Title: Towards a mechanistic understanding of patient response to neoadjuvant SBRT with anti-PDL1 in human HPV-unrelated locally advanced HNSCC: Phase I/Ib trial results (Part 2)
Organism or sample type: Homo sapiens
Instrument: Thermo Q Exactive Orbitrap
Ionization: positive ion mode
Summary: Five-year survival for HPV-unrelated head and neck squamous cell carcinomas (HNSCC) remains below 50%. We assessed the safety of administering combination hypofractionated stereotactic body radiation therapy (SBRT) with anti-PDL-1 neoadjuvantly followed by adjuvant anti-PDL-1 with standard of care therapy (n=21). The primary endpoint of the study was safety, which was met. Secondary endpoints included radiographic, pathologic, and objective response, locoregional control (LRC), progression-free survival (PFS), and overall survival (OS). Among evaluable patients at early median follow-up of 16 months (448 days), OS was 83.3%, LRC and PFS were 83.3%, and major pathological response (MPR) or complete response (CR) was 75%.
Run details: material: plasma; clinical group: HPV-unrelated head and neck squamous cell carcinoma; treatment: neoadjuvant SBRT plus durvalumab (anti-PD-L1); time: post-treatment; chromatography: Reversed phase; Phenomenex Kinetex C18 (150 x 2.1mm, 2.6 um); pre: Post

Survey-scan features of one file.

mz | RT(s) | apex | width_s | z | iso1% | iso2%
157.994 | 280 | 3.0e4 | 5 | - | - | -
102.536 | 280 | 2.5e4 | 8 | - | - | -
153.936 | 280 | 2.5e4 | 5 | - | - | -
173.081 | 280 | 2.1e4 | 5 | - | - | -
99.092 | 280 | 2.0e4 | 5 | - | - | -
159.083 | 280 | 2.0e4 | 4 | - | - | -
118.065 | 280 | 1.8e4 | 4 | - | - | -
326.937 | 280 | 1.8e4 | 2 | - | - | -
101.011 | 281 | 2.7e4 | 3 | - | - | -
197.117 | 281 | 2.0e4 | 2 | - | - | -
298.894 | 282 | 2.3e4 | 5 | - | - | -
209.154 | 283 | 2.1e4 | 4 | - | - | -
159.945 | 283 | 2.1e4 | 16 | - | - | -
187.959 | 283 | 2.0e4 | 5 | - | - | -
187.984 | 283 | 1.9e4 | 6 | - | - | -
149.096 | 283 | 1.6e4 | 2 | - | - | -
99.014 | 283 | 1.1e5 | 4 | - | - | -
153.936 | 283 | 2.6e4 | 8 | - | - | -
115.039 | 283 | 1.9e4 | 12 | - | - | -
129.055 | 283 | 3.1e4 | 10 | - | - | -
129.091 | 283 | 2.6e4 | 26 | - | - | -
306.891 | 283 | 2.4e4 | 5 | - | - | -
191.993 | 283 | 2.1e4 | 2 | - | - | -
96.515 | 283 | 2.1e4 | 2 | - | - | -
103.956 | 283 | 2.0e4 | 3 | - | - | -
93.070 | 283 | 1.8e4 | 4 | - | - | -
172.018 | 284 | 2.0e4 | 2 | - | - | -
101.011 | 285 | 3.2e4 | 2 | - | - | -
165.091 | 285 | 2.3e4 | 13 | - | - | -
211.131 | 285 | 1.9e4 | 9 | - | - | -
269.283 | 285 | 1.9e4 | 2 | - | - | -
112.520 | 285 | 5.4e4 | 3 | - | - | -
135.101 | 285 | 2.2e4 | 11 | - | - | -
216.131 | 285 | 2.1e4 | 12 | - | - | -
163.940 | 285 | 1.8e4 | 4 | - | - | -
227.200 | 286 | 2.2e4 | 5 | - | - | -
70.013 | 286 | 2.6e4 | 12 | - | - | -
96.515 | 286 | 2.1e4 | 3 | - | - | -
110.522 | 287 | 1.1e5 | 2 | - | - | -
95.044 | 287 | 2.4e4 | 4 | - | - | -
159.083 | 287 | 1.9e4 | 3 | - | - | -
110.009 | 288 | 2.4e4 | 12 | - | - | -
68.993 | 288 | 2.1e4 | 4 | - | - | -
100.024 | 288 | 1.7e4 | 2 | - | - | -
99.014 | 288 | 9.7e4 | 6 | - | - | -
166.004 | 288 | 2.1e4 | 4 | - | - | -
136.022 | 288 | 2.0e4 | 12 | - | - | -
189.980 | 288 | 1.6e4 | 3 | - | - | -
208.039 | 288 | 1.9e4 | 4 | - | - | -
157.994 | 289 | 2.9e4 | 4 | - | - | -
172.996 | 289 | 2.5e4 | 12 | - | - | -
127.112 | 289 | 2.5e4 | 20 | - | - | -
144.961 | 289 | 2.3e4 | 12 | - | - | -
237.221 | 289 | 2.1e4 | 6 | - | - | -
152.036 | 289 | 2.1e4 | 5 | - | - | -
197.117 | 289 | 2.0e4 | 5 | - | - | -
198.978 | 289 | 2.6e4 | 8 | - | - | -
252.174 | 290 | 2.3e4 | 8 | - | - | -
241.216 | 290 | 2.3e4 | 19 | - | - | -
173.117 | 290 | 1.9e4 | 10 | - | - | -
213.185 | 290 | 1.9e4 | 5 | - | - | -
326.937 | 290 | 1.7e4 | 3 | - | - | -
110.522 | 290 | 8.7e4 | 4 | - | - | -
129.054 | 290 | 3.4e4 | 3 | - | - | -
101.011 | 290 | 2.9e4 | 7 | - | - | -
115.039 | 290 | 2.1e4 | 14 | - | - | -
334.912 | 290 | 2.4e4 | 2 | - | - | -
114.073 | 291 | 1.9e4 | 5 | - | - | -
99.014 | 292 | 9.3e4 | 4 | - | - | -
173.081 | 292 | 2.3e4 | 12 | - | - | -
205.107 | 292 | 2.2e4 | 9 | - | - | -
83.536 | 292 | 1.9e4 | 3 | - | - | -
306.892 | 292 | 1.8e4 | 5 | - | - | -
95.044 | 293 | 2.3e4 | 2 | - | - | -
135.117 | 294 | 2.5e4 | 20 | - | - | -
84.960 | 294 | 2.1e4 | 16 | - | - | -
203.994 | 294 | 2.3e4 | 10 | - | - | -
167.963 | 294 | 2.3e4 | 17 | - | - | -
322.949 | 294 | 2.2e4 | 3 | - | - | -
199.998 | 294 | 2.2e4 | 17 | - | - | -
276.896 | 294 | 2.2e4 | 2 | - | - | -
304.891 | 294 | 2.1e4 | 6 | - | - | -
96.515 | 294 | 2.1e4 | 5 | - | - | -
185.153 | 294 | 2.4e4 | 29 | - | - | -
111.080 | 294 | 2.3e4 | 24 | - | - | -
149.988 | 294 | 2.3e4 | 8 | - | - | -
137.133 | 294 | 2.3e4 | 10 | - | - | -
164.006 | 294 | 2.2e4 | 4 | - | - | -
130.123 | 294 | 2.1e4 | 4 | - | - | -
124.978 | 294 | 1.8e4 | 3 | - | - | -
149.966 | 294 | 1.8e4 | 7 | - | - | -
110.522 | 295 | 9.5e4 | 7 | - | - | -
102.536 | 295 | 2.7e4 | 5 | - | - | -
212.003 | 295 | 2.3e4 | 4 | - | - | -
157.097 | 295 | 2.2e4 | 5 | - | - | -
153.936 | 295 | 2.6e4 | 3 | - | - | -
159.084 | 295 | 2.1e4 | 6 | - | - | -
145.980 | 295 | 2.0e4 | 7 | - | - | -
236.956 | 295 | 2.0e4 | 5 | - | - | -
99.014 | 295 | 7.7e4 | 2 | - | - | -
370.355 | 295 | 2.2e4 | 6 | - | - | -
135.102 | 295 | 2.0e4 | 8 | - | - | -
164.995 | 296 | 2.1e4 | 2 | - | - | -
344.014 | 296 | 2.1e4 | 3 | - | - | -
159.945 | 296 | 1.8e4 | 4 | - | - | -
208.039 | 297 | 2.1e4 | 3 | - | - | -
148.933 | 297 | 2.8e4 | 17 | - | - | -
101.011 | 298 | 2.5e4 | 3 | - | - | -
172.996 | 299 | 2.2e4 | 3 | - | - | -
213.023 | 299 | 1.9e4 | 2 | - | - | -
